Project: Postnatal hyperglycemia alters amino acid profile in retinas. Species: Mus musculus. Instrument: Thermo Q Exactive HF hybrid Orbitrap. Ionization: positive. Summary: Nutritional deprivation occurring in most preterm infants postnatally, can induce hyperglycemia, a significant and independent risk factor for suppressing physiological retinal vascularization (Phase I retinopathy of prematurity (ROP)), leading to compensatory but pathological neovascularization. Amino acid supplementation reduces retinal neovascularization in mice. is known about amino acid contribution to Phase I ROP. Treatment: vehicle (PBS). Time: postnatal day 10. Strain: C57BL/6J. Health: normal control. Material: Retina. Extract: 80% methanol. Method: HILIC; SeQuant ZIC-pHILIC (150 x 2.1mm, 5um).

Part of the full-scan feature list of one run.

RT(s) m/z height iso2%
1212 184.1239 3.8e5 -
1212 254.0921 1.3e5 -
1212 207.1090 1.2e5 -
1212 359.2387 8.4e4 -
1212 276.0741 8.1e4 -
1212 259.0751 5.5e4 -
1213 175.0759 3.9e5 -
1213 184.1302 9.5e4 -
1214 138.1054 7.1e4 -
1214 241.0644 4.7e4 -
1214 233.9146 3.7e4 -
1217 127.0980 2.5e5 -
1217 112.0873 6.7e4 -
1217 136.1028 3.8e4 -
1218 70.0659 6.8e4 -
1218 175.0357 3.8e4 -
1221 185.0826 5.7e4 -
1225 162.9844 5.7e4 -
1226 175.1613 3.0e5 -
1226 185.1732 5.9e4 -
1240 144.1132 3.8e4 -
1247 190.1315 3.9e4 -
1251 175.0778 4.1e4 -
1257 239.9319 5.6e4 -
1261 142.9387 5.7e4 -
1272 123.0406 8.3e4 -
1273 140.0213 4.4e4 -
1284 137.9839 2.7e5 -
1291 164.0669 7.5e4 -
1291 304.9368 5.1e4 -
1295 105.1027 3.8e4 -
1313 96.9579 1.1e5 -
1321 157.0285 4.9e4 -
1324 157.1700 2.5e5 -
1356 382.3162 4.0e4 -
1362 197.0168 4.0e4 -
1367 119.0399 9.2e4 -
1386 162.9291 2.0e5 -
1386 203.9556 1.6e5 -
1386 136.9499 9.8e4 -
1391 202.9215 3.8e5 -
1391 143.0397 1.8e5 -
1392 164.9206 6.6e4 -
1400 268.8932 1.8e5 -
1400 186.9119 4.9e4 -
1403 204.9130 4.1e4 -
1405 308.8857 8.2e4 -
1425 226.9043 3.7e4 -
1435 374.8576 5.6e4 -
1440 250.0508 5.0e4 -
1458 537.8743 4.5e4 -
1459 128.9796 1.5e5 -
1461 128.9268 2.1e5 -
1465 621.8567 1.0e5 -
1465 789.8218 5.9e4 -
1465 685.8297 4.1e4 -
1466 128.9272 4.2e5 -
1466 128.9801 3.7e5 -
1467 716.8301 1.4e5 -
1467 800.8126 1.2e5 -
1467 256.0585 9.1e4 -
1467 705.8392 8.4e4 -
1467 590.8568 6.5e4 -
1467 140.9713 6.2e4 -
1467 166.9747 5.4e4 -
1467 831.8127 4.5e4 -
1467 234.9814 3.8e4 -
1469 842.8037 5.1e4 -
1469 727.8212 4.5e4 -
1470 128.9801 4.7e5 -
1473 738.8122 4.2e4 -
1474 884.7950 8.6e4 -
1475 402.8820 3.8e5 -
1475 252.9279 3.2e5 -
1475 442.9007 2.9e5 -
1475 380.8742 2.8e5 -
1475 234.0768 2.6e5 -
1475 548.8651 2.5e5 4
1475 610.8657 2.4e5 -
1475 632.8477 2.1e5 -
1475 486.8645 1.9e5 -
1475 446.8460 1.7e5 -
1475 424.8640 1.6e5 -
1475 694.8481 1.4e5 -
1475 314.9022 9.8e4 -
1475 674.8389 9.0e4 -
1475 778.8306 8.9e4 -
1475 190.9535 8.2e4 -
1475 758.8215 6.9e4 -
1475 508.8467 6.7e4 -
1475 552.8105 6.5e4 -
1475 873.8041 5.7e4 -
1475 530.8287 5.2e4 -
1475 592.8291 5.0e4 -
1475 862.8126 4.5e4 -
1477 464.8827 3.4e5 5
1477 147.9979 3.3e5 -
1477 104.0087 1.4e5 -
1477 169.9798 1.3e5 -
1477 570.8472 1.1e5 -
1477 663.8480 1.0e5 -
1477 212.0325 8.9e4 -
1477 747.8304 8.0e4 -
1477 486.8386 7.7e4 -
1477 359.2400 5.9e4 -
1477 601.8477 4.5e4 -
1477 209.9722 4.3e4 -
1478 926.7858 4.8e4 -
1478 769.8121 4.0e4 -
1479 968.7770 4.5e4 -
1479 643.8383 4.1e4 -
1479 676.8117 3.9e4 -
1480 654.8296 7.4e4 -
1480 579.8655 7.3e4 -
1480 168.9050 6.6e4 -
1480 915.7957 3.8e4 -
1487 128.9276 1.3e5 -
1492 396.8484 4.1e4 -
1495 250.8915 3.1e5 -
1495 290.8839 1.5e5 -
1495 312.8917 1.2e5 -
1495 334.8737 9.6e4 -
1495 396.8743 8.4e4 -
1495 356.8556 8.1e4 -
1495 542.8573 7.9e4 -
1495 228.9096 5.3e4 -
1495 374.8922 4.0e4 -
1495 564.8395 3.9e4 -
1497 558.8314 5.2e4 -
1497 372.8297 4.5e4 -
1498 86.9093 1.0e5 -
1498 306.8578 9.7e4 -
1498 350.8478 6.0e4 -
1498 412.8481 5.4e4 -
1499 266.8654 2.3e5 -
1499 328.8658 9.7e4 -
1499 322.8317 6.5e4 -
1499 574.8055 5.4e4 -
1499 428.8222 4.9e4 -
1499 306.8837 4.8e4 -
1499 202.8918 4.5e4 -
1501 200.8937 3.9e5 -
1501 122.9457 1.7e5 -
1501 80.9544 1.1e5 -
1501 366.8217 5.1e4 -
1501 244.8835 4.6e4 -
1502 84.9119 2.6e5 -
1502 282.8393 2.2e5 -
1502 344.8397 8.2e4 -
1502 590.7796 4.7e4 -
1502 382.7954 4.6e4 -
1502 338.8057 4.6e4 -
1502 444.7962 4.6e4 -
1502 406.8401 3.7e4 -
1504 606.7534 4.8e4 -
1506 94.9465 7.0e4 -
1508 162.8993 4.6e5 -
1508 94.9132 1.5e5 -
1512 176.9171 1.5e5 -
1513 94.9463 1.2e5 -
1515 251.0539 6.4e4 -
1517 460.7699 9.9e4 -
1517 300.8112 9.9e4 -
1517 218.8657 8.9e4 -
1517 153.9576 7.4e4 -
1517 178.9173 4.5e4 -
1517 94.8795 4.2e4 -
1518 298.8131 3.3e5 -
1518 94.9466 3.1e5 -
1518 260.8572 2.1e5 -
1518 360.8134 1.9e5 -
1518 522.7707 8.7e4 -
1518 362.8115 5.8e4 -
1518 660.6833 3.9e4 -
1520 94.9130 3.6e5 -
1520 194.8767 1.7e5 -
1520 398.7695 6.7e4 -
1520 262.8554 5.6e4 -
1520 375.2139 5.6e4 -
1520 439.7915 4.8e4 -
1520 516.6981 4.1e4 -
1520 277.0945 4.1e4 -
1521 176.9172 3.4e5 -
1521 176.8316 2.8e5 -
1523 94.9466 3.8e5 -
1523 542.7402 4.1e4 -
1524 140.9174 2.3e5 -
1524 342.8278 5.9e4 -
1525 440.7859 3.8e5 14
1525 414.7433 3.4e5 42
1525 370.7535 2.9e5 -
1525 640.6991 2.7e5 20
1525 738.6573 1.7e5 -
1525 98.9263 1.6e5 -
1525 576.7008 1.5e5 46
1525 676.6570 1.4e5 -
1525 372.7516 1.3e5 -
1525 250.8430 1.3e5 -
1525 322.8576 1.2e5 -
1525 240.8734 1.2e5 -
1525 622.7270 1.1e5 -
1525 740.6555 1.0e5 -
1525 678.6550 9.4e4 -
1525 452.6991 9.2e4 -
1525 514.7001 8.9e4 -
1525 422.8139 8.5e4 -
1525 178.9160 8.2e4 -
1525 380.7836 8.1e4 -
1525 838.6138 7.9e4 -
1525 318.7833 7.4e4 -
1525 776.6133 6.8e4 64
1525 354.7795 6.8e4 -
1525 178.8309 6.3e4 -
1525 840.6115 6.0e4 -
1525 96.9457 6.0e4 -
1525 454.6971 5.4e4 -
1525 480.7397 5.0e4 -
1525 878.5673 4.3e4 -
1525 624.7252 4.1e4 -
1526 540.7425 2.5e5 -
1526 243.9803 2.0e5 -
1526 96.9452 6.0e4 -
1526 236.8376 5.7e4 -
1526 876.5696 4.8e4 -
1526 614.6565 4.1e4 -
1526 172.9194 3.8e4 -
1527 280.8275 7.0e4 -
1529 252.0492 5.2e4 -
1529 180.8774 4.8e4 -
1530 198.9225 1.0e5 -
1530 332.7886 5.3e4 -
1531 94.9471 3.3e5 -
1531 94.9136 3.3e5 -
1531 176.8332 2.9e5 -
1531 178.8291 6.4e4 -
1531 96.9108 5.2e4 -
1532 176.9161 1.4e5 -
1534 94.9138 2.6e5 -
1534 176.8336 2.2e5 -
1534 112.9315 4.1e4 -
1536 94.9467 2.8e5 -
1538 176.9165 1.4e5 -
1538 288.0064 9.6e4 -
1539 94.9133 2.2e5 -
1549 94.9137 4.8e4 -
1560 282.8394 1.2e5 -
1560 344.8398 5.0e4 -
1560 316.8151 4.4e4 -
1563 200.8939 1.8e5 -
1565 234.8694 9.2e4 -
1565 300.8412 4.9e4 -
1565 328.8659 3.7e4 -
1566 266.8656 9.3e4 -
1571 184.9200 1.5e5 -
1571 178.9031 9.6e4 -
1573 218.8955 1.3e5 -
1573 146.9256 5.3e4 -
1574 284.8672 5.8e4 -
1577 250.8916 8.3e4 -
